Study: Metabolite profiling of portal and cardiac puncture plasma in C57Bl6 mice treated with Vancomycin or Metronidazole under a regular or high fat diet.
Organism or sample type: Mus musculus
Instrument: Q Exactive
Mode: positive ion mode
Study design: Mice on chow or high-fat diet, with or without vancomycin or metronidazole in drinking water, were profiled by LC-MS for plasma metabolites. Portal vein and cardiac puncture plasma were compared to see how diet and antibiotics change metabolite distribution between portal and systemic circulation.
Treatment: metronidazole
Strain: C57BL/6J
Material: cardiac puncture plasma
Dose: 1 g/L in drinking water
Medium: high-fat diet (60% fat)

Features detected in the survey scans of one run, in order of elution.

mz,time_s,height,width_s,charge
564.370,107,2.6e5,3,-
395.164,107,2.5e5,2,-
270.130,107,2.5e5,3,-
420.228,107,2.2e5,2,-
401.214,108,2.8e6,4,1
276.215,108,1.4e6,5,-
455.222,108,1.2e6,3,1
538.516,108,1.0e6,3,1
237.110,108,5.8e5,2,-
341.229,108,5.2e5,5,-
520.505,108,4.2e5,3,-
642.258,108,4.2e5,3,-
473.271,108,4.0e5,1,-
491.281,108,3.1e5,2,-
336.199,108,2.9e5,3,-
219.100,108,2.3e5,2,-
444.305,108,2.1e5,1,-
406.313,108,1.7e6,3,1
306.189,108,8.6e5,4,-
376.193,108,6.9e5,2,-
359.240,108,6.8e5,2,-
221.152,108,6.7e5,4,-
375.152,108,5.2e5,3,-
97.101,108,5.2e5,3,-
421.229,108,5.1e5,2,-
508.308,108,4.6e5,2,-
146.059,108,3.9e5,2,-
540.531,108,2.7e5,2,-
263.162,108,2.3e5,3,-
239.162,108,2.3e6,5,1
441.206,108,1.1e6,2,1
419.224,108,9.2e5,3,-
254.137,108,5.3e5,3,-
111.019,108,4.3e5,6,-
287.147,108,3.5e5,5,-
322.183,108,3.5e5,2,-
313.139,108,3.4e5,3,-
129.090,108,3.0e5,2,-
490.301,108,2.7e5,2,-
640.134,108,2.0e5,8,-
269.126,108,1.1e6,5,-
283.150,108,1.0e6,3,-
109.101,108,7.8e5,7,-
225.147,108,7.8e5,6,-
281.172,108,6.7e5,5,-
366.370,108,4.0e5,2,-
522.324,108,3.0e5,3,-
83.616,108,2.4e5,1,-
330.197,108,2.3e5,3,-
397.198,109,1.0e6,4,-
453.164,109,6.4e5,3,1
254.210,109,5.9e5,5,-
107.085,109,4.8e5,5,-
405.209,109,4.4e5,3,-
193.121,109,3.6e5,7,-
83.060,109,3.5e5,4,-
460.266,109,2.3e6,4,-
422.235,109,1.7e6,5,-
239.126,109,1.1e6,8,-
278.194,109,1.0e6,3,-
157.085,109,1.0e6,3,-
223.131,109,9.5e5,6,-
285.092,109,8.5e5,3,1
163.074,109,6.8e5,3,-
327.214,109,6.2e5,6,-
260.184,109,5.9e5,3,-
260.147,109,5.0e5,3,-
175.095,109,4.2e5,3,-
221.116,109,3.7e5,5,-
147.064,109,3.2e5,2,-
103.800,109,2.7e5,2,-
282.168,109,2.2e5,6,-
209.176,109,1.0e6,3,-
227.163,109,1.0e6,4,-
369.222,109,8.7e5,3,-
427.191,109,5.5e5,3,-
270.168,109,5.4e5,5,-
131.533,109,5.2e5,4,-
262.199,109,4.2e5,3,-
408.305,109,3.9e5,2,-
275.256,109,3.1e5,3,-
448.251,109,3.0e5,1,-
413.175,109,2.8e5,3,-
192.150,109,2.5e5,3,-
245.173,109,1.6e6,4,1
295.115,109,1.0e6,3,-
675.669,109,6.9e5,3,1
265.142,109,3.2e5,4,-
114.091,109,3.1e5,1,-
133.064,109,3.0e5,3,-
398.201,109,2.8e5,3,-
90.014,109,2.8e5,1,-
73.544,109,2.5e5,2,-
340.355,109,2.4e5,3,-
208.168,110,2.1e6,3,1
286.163,110,8.3e5,4,-
211.168,110,5.4e5,3,-
476.282,110,5.0e5,5,-
423.238,110,4.8e5,3,-
611.244,110,4.4e5,5,-
